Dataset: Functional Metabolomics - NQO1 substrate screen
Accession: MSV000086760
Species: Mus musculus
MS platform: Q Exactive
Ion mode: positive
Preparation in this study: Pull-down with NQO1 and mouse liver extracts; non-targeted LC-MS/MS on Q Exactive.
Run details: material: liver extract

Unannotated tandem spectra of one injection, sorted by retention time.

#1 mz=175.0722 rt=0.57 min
mz,intensity
53.9397,275
68.9631,101
70.9423,46
72.9376,46
86.9734,193
87.0442,56
87.9447,51
88.0395,32
88.9525,71
89.9401,59
90.9476,36
92.9003,98
92.9046,65
105.9552,162
112.9761,51
113.9635,48
115.9398,55
115.9593,107
116.0344,44
116.0710,31
116.9718,63
123.9657,81
126.9556,999
130.0498,48
130.9667,140
131.9678,105
133.9299,667
133.9500,409
133.9701,73
144.9662,294
148.9773,96
149.9790,82
151.9398,652
151.9595,110
156.9660,146
175.0726,41

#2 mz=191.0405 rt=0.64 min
mz,intensity
62.9822,32
173.0300,201
191.0406,999

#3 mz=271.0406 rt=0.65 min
mz,intensity
80.9480,45
82.9451,127
90.9768,38
96.9219,999
104.9925,348
116.9924,76
135.0029,112
152.0707,11
154.8810,12
164.9304,97
165.0136,64
203.0528,70
225.0353,29

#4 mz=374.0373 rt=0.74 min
mz,intensity
70.0882,50
89.1126,44
130.0506,78
164.9308,138
194.0229,138
195.9994,55
205.9863,61
219.8425,60
226.7811,68
244.8697,54
322.6880,60
374.0374,999

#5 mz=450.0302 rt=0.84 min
mz,intensity
53.9523,15
59.0060,14
86.0967,27
91.8879,42
97.0288,52
120.0039,48
128.1658,18
136.0629,38
164.9306,25
174.0143,32
189.0250,36
193.8220,17
200.9324,151
201.0320,61
205.9861,113
216.9886,30
223.0129,434
223.0338,29
225.0251,34
250.0958,74
259.0125,28
261.0455,19
277.0268,24
285.0520,22
289.0417,20
301.0414,85
307.0340,23
312.0619,23
313.0492,25
330.0732,427
334.0428,36
335.0285,134
352.0556,999

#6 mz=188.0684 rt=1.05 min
mz,intensity
55.9351,59
84.0809,70
113.9638,113
128.9508,140
130.0500,48
130.8557,54
137.0119,64
160.9395,54
163.9406,56
164.9425,66
164.9845,155
165.0071,66
188.0682,999

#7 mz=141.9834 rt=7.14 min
mz,intensity
56.9654,77
59.9307,122
59.9614,50
60.0449,31
67.9933,38
76.9986,148
77.9966,141
79.0215,36
86.0038,276
87.0018,236
89.0083,151
95.0087,47
96.0071,64
98.0135,234
100.9569,261
101.0036,204
107.0187,34
114.0916,46
118.9675,999
141.9837,69

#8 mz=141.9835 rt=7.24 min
mz,intensity
56.9653,56
59.9308,121
59.9615,26
76.9986,250
77.9966,138
79.0216,42
86.0038,341
87.0017,169
89.0078,107
95.0092,58
96.0071,33
98.0136,187
100.9570,264
101.0033,207
108.1252,30
109.0195,48
110.0175,35
113.9635,27
118.9675,999
141.9847,61

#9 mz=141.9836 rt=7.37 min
mz,intensity
56.9653,79
59.9307,162
60.0449,30
67.9937,30
76.9986,159
77.9964,139
79.0216,69
86.0037,433
87.0016,319
89.0080,121
95.0091,97
96.0068,48
98.0134,279
100.9569,214
100.9887,31
101.0034,172
107.0178,32
109.0195,50
118.9675,999
141.9838,73

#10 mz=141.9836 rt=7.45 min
mz,intensity
56.9653,76
59.9307,157
76.9986,193
77.9965,189
79.0307,27
81.0173,26
86.0037,299
87.0016,239
89.0079,129
95.0091,83
96.0066,49
98.0136,148
100.9570,231
101.0034,165
109.0204,37
110.0173,34
118.9675,999
141.9832,45

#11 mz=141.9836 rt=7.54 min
mz,intensity
56.9654,38
59.9307,150
59.9616,32
70.0658,23
76.9986,110
77.9965,120
79.0216,39
82.0127,23
86.0038,259
87.0017,199
89.0083,104
95.0087,34
96.0072,28
98.0133,158
100.9569,280
101.0032,131
107.0188,62
109.0194,69
110.0176,24
114.0921,36
118.9675,999
128.9632,34
141.9831,53

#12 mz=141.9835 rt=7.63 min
mz,intensity
53.9718,22
56.9655,43
59.9309,137
76.9986,167
77.9967,85
78.0008,23
79.0217,34
80.0032,38
81.0178,25
86.0038,301
87.0017,225
89.0084,114
95.0093,42
96.0071,40
98.0135,231
100.0150,24
100.9569,246
100.9882,27
101.0034,148
109.0205,29
118.9675,999
128.9631,39
141.9841,70

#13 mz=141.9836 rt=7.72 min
mz,intensity
56.9655,59
59.9307,137
67.9934,21
76.9986,162
77.9968,60
86.0037,200
87.0016,127
89.0083,88
95.0093,50
95.8686,22
98.0135,195
99.9563,22
100.9570,198
101.0033,151
101.0255,21
107.0192,25
110.0173,27
113.9644,27
118.9675,999
141.9839,80

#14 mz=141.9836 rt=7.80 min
mz,intensity
56.9653,39
59.9307,159
76.9984,169
77.9965,96
79.0214,31
82.0741,21
86.0038,263
87.0015,193
89.0081,83
91.9570,23
95.0087,55
96.0070,46
98.0135,188
100.9569,265
100.9885,29
101.0033,83
110.0185,26
118.9675,999
128.9633,24
141.9834,79

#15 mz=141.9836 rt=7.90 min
mz,intensity
55.0548,19
56.9654,40
59.9308,131
66.9024,18
67.9936,27
76.9948,27
76.9985,132
77.9966,49
79.0217,22
86.0038,224
87.0018,158
89.0082,45
91.8876,21
95.0090,66
96.0069,35
98.0136,155
100.9569,256
101.0034,122
118.9675,999
141.9839,45

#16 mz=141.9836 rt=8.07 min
mz,intensity
56.9655,34
59.9308,127
60.0450,29
70.9581,16
71.0961,17
72.0080,21
76.9985,139
77.9966,84
79.0215,36
80.0031,20
86.0037,246
86.0601,19
87.0016,122
89.0079,80
95.0089,47
96.0070,27
98.0136,150
100.9570,197
101.0032,119
110.0177,34
113.9647,17
114.0915,21
118.9675,999
128.9631,29
131.1102,18
141.9834,73

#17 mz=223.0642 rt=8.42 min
mz,intensity
57.0705,43
67.0472,48
96.9721,156
112.9668,240
140.9617,477
149.0233,131
158.9725,235
164.0093,53
176.9809,521
181.9866,186
199.9968,505
209.0125,160
223.0640,999

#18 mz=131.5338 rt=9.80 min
mz,intensity
78.9992,76
79.0181,27
88.0044,999
88.0759,10
97.0097,225
98.9613,12
111.0204,73
115.9642,299
116.9721,35

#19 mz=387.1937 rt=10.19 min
mz,intensity
55.0548,17
57.0705,89
71.0496,96
83.0494,199
101.0599,68
147.1169,14
175.0158,674
181.0266,17
227.0471,47
231.0784,98
275.0682,149
331.1310,999
387.1937,148

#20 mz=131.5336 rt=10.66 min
mz,intensity
78.9992,80
79.0181,13
88.0044,999
97.0097,221
100.0146,15
111.0203,101
115.9642,310
116.9721,44

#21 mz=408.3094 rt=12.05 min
mz,intensity
81.0188,928
94.0265,314
95.0342,45
108.0420,91
122.0574,88
136.0731,93
150.0893,105
164.1053,91
166.0847,45
178.1208,139
192.1363,119
197.1503,33
206.1519,144
221.1751,295
236.1624,131
248.1621,62
250.1781,999
266.1737,314
282.1119,38
362.3036,72
376.7492,43

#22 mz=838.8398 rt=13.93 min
mz,intensity
90.9768,430
151.0233,19
158.9644,583
226.9519,999
240.1337,24
294.9379,37
362.9266,139
430.9133,56
597.7214,19
644.1303,21

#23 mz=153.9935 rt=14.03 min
mz,intensity
68.9431,24
70.9918,11
71.9406,130
71.9905,12
79.9968,51
80.9956,78
89.0021,302
90.0009,610
92.0061,162
98.0074,73
99.0061,116
101.0112,999
102.0107,19
110.0165,59
112.0181,131
112.9669,203
113.0167,312
117.9596,135
118.9598,45
119.9572,199
120.9651,22
130.9772,21
135.9703,72
136.9710,28
137.9677,106
140.9755,38
141.9772,27
142.9732,66

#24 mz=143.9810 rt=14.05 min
mz,intensity
56.9654,133
61.0078,71
61.9283,39
70.0130,579
71.0109,44
79.0182,999
80.0161,70
82.0227,62
88.0233,205
89.0213,18
91.0279,154
100.0332,25
102.0341,27
102.9545,65
116.9722,12
120.9650,242
143.9812,33

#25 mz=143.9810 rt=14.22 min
mz,intensity
56.9653,144
61.0078,90
70.0130,673
71.0109,52
79.0182,999
80.0161,77
82.0227,66
84.9599,20
88.0233,196
89.0211,16
91.0280,141
100.0334,23
102.0340,25
120.9651,26

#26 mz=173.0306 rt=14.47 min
mz,intensity
80.9928,20
86.0968,20
89.9400,18
90.9033,25
99.0035,93
104.0088,49
107.9508,15
113.9638,34
122.0194,594
130.9670,27
131.9302,48
131.9684,23
132.0038,506
145.0354,24
148.9771,19
149.9406,48
149.9793,29
150.0145,999
173.0304,50

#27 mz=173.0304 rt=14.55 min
mz,intensity
72.9374,15
80.9928,17
86.0967,17
89.9401,24
90.9035,23
97.0079,11
99.0034,89
104.0087,45
107.9507,24
113.9638,62
122.0194,582
130.9666,36
131.9301,51
131.9673,30
132.0037,523
145.0353,20
148.9772,35
149.9408,60
149.9812,33
150.0144,999
173.0307,45

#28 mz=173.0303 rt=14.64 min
mz,intensity
72.9375,17
78.9974,12
80.9929,22
86.0966,18
89.9399,22
90.9035,30
90.9407,12
97.0082,10
99.0034,87
104.0087,53
107.9507,20
112.0282,10
113.9638,83
122.0194,604
130.9667,47
131.9299,66
131.9675,47
132.0037,535
145.0357,11
148.9774,36
149.9407,62
149.9795,50
150.0144,999
173.0304,36

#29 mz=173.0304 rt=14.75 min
mz,intensity
72.9375,33
80.9929,22
86.0967,19
89.9399,29
90.9035,30
90.9405,12
90.9479,13
97.0079,15
99.0034,76
104.0088,50
107.9508,27
113.9639,112
122.0194,634
125.9609,11
130.9666,64
131.9299,78
131.9680,49
132.0038,535
148.9772,37
149.9407,73
149.9609,12
149.9796,59
150.0144,999
173.0301,32
